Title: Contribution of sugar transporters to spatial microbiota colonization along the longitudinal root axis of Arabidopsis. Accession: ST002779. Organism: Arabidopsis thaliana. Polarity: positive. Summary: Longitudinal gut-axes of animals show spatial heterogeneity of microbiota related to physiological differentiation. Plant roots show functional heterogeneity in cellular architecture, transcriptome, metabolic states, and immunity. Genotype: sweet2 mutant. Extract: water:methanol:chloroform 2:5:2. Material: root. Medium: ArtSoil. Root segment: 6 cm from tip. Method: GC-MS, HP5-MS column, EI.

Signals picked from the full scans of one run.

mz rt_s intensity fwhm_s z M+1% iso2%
226.1 419 3.8e4 2 1 17 5
183.1 419 3.4e4 2 - - -
211.1 419 1.9e4 2 - - -
73.1 420 1.4e5 2 1 9 -
152.0 424 6.5e4 1 1 14 5
167.1 424 2.2e4 1 1 16 6
73.1 427 1.3e6 1 1 10 11
86.0 427 1.7e5 1 1 13 17
72.1 427 1.5e5 1 - - -
100.0 427 1.5e5 2 1 12 19
89.0 427 1.3e5 1 1 11 6
103.0 427 1.1e5 1 1 13 15
117.0 427 4.9e4 1 - - -
70.0 427 3.2e4 2 - - -
147.1 428 2.2e6 1 1 17 8
133.0 428 7.5e5 1 1 18 8
220.1 428 5.9e5 1 1 18 9
235.1 428 5.5e5 1 1 20 9
146.1 428 3.1e5 1 - - -
160.0 428 1.9e5 1 1 16 26
131.0 428 1.4e5 1 - - -
205.1 428 9.8e4 1 1 19 11
190.1 428 9.5e4 1 1 20 9
174.0 428 6.6e4 1 1 22 13
132.0 428 4.7e4 1 - - -
119.0 428 4.2e4 1 1 15 9
163.0 428 3.8e4 1 - - -
115.0 428 2.2e4 1 - - -
66.0 428 2.2e4 2 - - -
118.0 428 1.9e4 2 - - -
155.0 429 6.2e4 2 1 14 9
355.1 429 4.1e4 1 1 37 27
267.0 429 3.5e4 1 1 25 19
86.1 436 8.1e4 1 1 8 -
180.1 448 1.1e5 1 1 16 5
165.0 448 3.4e4 1 1 15 7
70.1 450 2.0e4 2 - - -
86.1 451 7.3e4 1 1 9 -
281.0 451 2.1e5 2 1 28 18
147.1 451 2.0e5 2 1 16 8
369.1 451 8.4e4 1 1 37 24
265.0 451 2.3e4 2 1 28 28
207.0 451 2.2e4 2 1 21 13
241.0 454 1.0e5 1 1 17 9
132.1 460 2.6e5 2 1 13 -
73.1 460 1.9e5 2 1 10 -
89.0 460 3.5e4 2 1 11 -
211.0 461 4.3e4 1 1 17 10
253.0 461 2.0e4 1 1 16 9
134.0 475 8.1e4 2 1 12 19
110.0 475 6.0e4 1 1 5 -
228.1 475 2.2e5 1 1 14 5
73.1 475 1.7e5 1 1 9 -
184.0 475 1.1e5 1 1 12 4
281.0 478 1.1e5 1 1 25 17
369.1 478 3.5e4 1 1 37 25
144.1 479 3.8e5 2 1 13 5
73.1 479 1.2e5 2 1 10 -
218.1 479 8.7e4 2 1 24 9
281.0 490 1.3e5 1 1 29 18
369.1 490 4.2e4 1 1 39 25
147.1 490 2.3e5 2 1 16 8
171.1 490 8.6e4 2 1 18 15
189.1 490 8.0e4 2 1 18 11
180.1 496 4.6e4 1 1 16 5
106.1 496 2.1e4 2 - - -
73.1 496 9.6e4 2 1 10 -
117.1 496 4.7e4 1 1 14 9
116.0 496 2.0e4 1 - - -
131.1 497 5.4e4 1 1 13 10
179.0 499 6.3e4 1 - - -
135.0 499 3.3e4 2 1 16 6
105.0 499 3.0e4 2 - - -
132.1 507 2.6e4 2 - - -
116.0 507 2.3e4 2 - - -
201.1 507 3.3e4 1 1 18 6
117.0 507 2.1e4 2 - - -
131.1 510 2.2e4 2 - - -
84.1 511 2.9e4 1 1 9 -
174.1 514 1.7e5 1 1 18 8
100.0 514 2.0e4 1 1 15 10
158.1 517 1.1e5 1 1 15 5
218.1 519 3.1e4 1 - - -
205.1 519 1.9e5 2 1 23 -
117.0 519 6.9e4 2 1 17 -
103.0 519 6.2e4 2 - - -
299.1 519 8.4e6 2 - - -
300.1 519 3.1e6 2 - - -
301.1 519 1.8e6 2 1 17 5
73.1 519 1.5e6 2 1 9 7
283.0 519 7.2e5 1 1 24 16
207.0 519 5.7e5 2 1 21 17
147.1 519 4.3e5 2 1 17 11
133.0 519 4.2e5 2 1 18 -
193.0 519 4.2e5 2 1 19 21
191.0 519 3.3e5 2 1 21 -
211.0 519 2.9e5 1 1 14 8
225.0 519 2.8e5 2 1 18 -
135.0 519 1.5e5 2 1 13 -
131.0 519 1.2e5 2 - - -
189.0 519 9.9e4 2 - - -
227.0 519 9.1e4 2 1 14 7
269.0 519 8.7e4 1 1 24 13
151.0 519 8.4e4 2 1 11 12
221.1 519 7.9e4 2 1 25 21
115.0 519 6.0e4 2 - - -
119.0 519 5.7e4 2 - - -
180.9 519 5.6e4 2 1 15 25
177.0 519 4.6e4 2 - - -
137.0 519 4.6e4 2 1 12 12
179.0 519 4.5e4 2 - - -
121.0 519 3.9e4 2 1 13 28
253.0 519 3.8e4 2 1 24 -
165.0 519 3.7e4 2 1 20 -
255.0 519 3.1e4 2 1 20 12
105.0 519 2.8e4 2 - - -
132.1 519 2.4e4 2 - - -
163.0 519 2.4e4 2 1 18 -
190.0 519 2.4e4 2 - - -
166.9 519 1.9e4 2 1 16 14
314.1 520 2.4e6 1 1 26 14
267.0 520 3.7e4 1 1 25 -
181.0 525 2.0e4 2 1 12 -
180.0 530 2.2e4 1 1 18 6
117.1 532 2.2e4 1 - - -
158.1 532 1.1e5 1 1 14 5
218.1 532 2.3e4 1 - - -
142.1 535 1.9e4 1 1 17 6
174.1 541 8.3e4 1 1 18 8
147.1 542 2.4e5 2 1 16 9
73.1 542 7.3e4 3 1 10 -
247.1 542 3.5e4 1 - - -
341.0 546 1.2e5 2 1 33 23
73.1 546 6.8e4 2 - - -
429.1 546 6.0e4 2 1 40 29
325.0 546 2.6e4 2 1 32 26
184.0 559 2.7e4 2 1 12 7
221.1 567 2.3e4 1 1 23 14
215.1 570 4.4e4 2 1 18 -
73.1 571 6.0e4 2 - - -
145.1 571 3.7e5 2 1 10 -
115.1 571 3.5e5 2 1 9 9
97.1 571 3.3e5 2 1 9 3
127.1 571 1.9e5 2 - - -
129.1 571 1.4e5 2 1 14 16
69.1 571 1.1e5 2 1 12 -
111.1 571 7.7e4 2 1 11 28
128.1 571 6.9e4 2 - - -
109.1 571 6.6e4 2 - - -
72.1 571 4.8e4 2 - - -
71.1 571 4.0e4 2 - - -
83.1 571 3.1e4 2 - - -
87.1 571 2.9e4 2 1 10 19
201.2 571 2.5e4 2 1 15 4
85.1 571 2.2e4 2 - - -
114.1 571 2.1e4 2 - - -
84.1 571 2.0e4 2 - - -
204.1 576 8.9e5 1 1 19 9
218.1 576 5.2e5 1 1 20 9
73.1 576 2.9e5 1 1 10 -
147.1 576 1.7e5 2 1 17 10
100.0 576 9.2e4 1 - - -
188.1 576 8.3e4 1 - - -
278.1 576 6.2e4 1 1 27 11
306.1 576 4.0e4 1 1 28 16
189.1 576 3.4e4 1 - - -
116.0 576 3.1e4 1 - - -
133.0 576 2.9e4 1 - - -
216.1 576 2.7e4 1 - - -
117.0 576 2.0e4 1 - - -
156.1 579 4.5e4 1 1 15 5
141.1 583 5.3e4 1 1 13 5
201.1 590 2.3e4 1 1 18 13
73.1 594 2.9e5 2 1 10 -
129.0 594 4.3e4 1 - - -
100.1 594 4.2e4 1 - - -
130.0 594 3.0e4 2 - - -
131.0 594 2.9e4 2 - - -
218.1 594 3.9e5 1 - - -
219.1 594 3.7e5 1 1 25 11
117.1 594 2.0e5 1 1 12 6
291.1 594 1.6e5 1 - - -
147.0 594 1.5e5 2 1 18 10
292.2 594 9.2e4 2 - - -
101.1 594 8.7e4 1 - - -
128.1 594 4.7e4 2 - - -
293.1 594 3.5e4 1 - - -
203.1 594 3.2e4 1 - - -
202.1 594 3.1e4 1 - - -
320.2 594 2.8e4 2 1 29 15
133.0 594 2.4e4 1 - - -
221.1 600 5.7e4 2 1 21 14
281.0 600 1.9e4 2 1 30 -
201.1 602 2.9e4 2 1 18 6
160.1 613 2.4e4 1 1 13 -
218.1 624 3.5e4 1 1 21 9
243.1 628 1.9e4 2 1 23 10
71.1 643 3.1e4 2 - - -
72.1 643 2.7e4 2 - - -
73.1 646 4.8e4 2 - - -
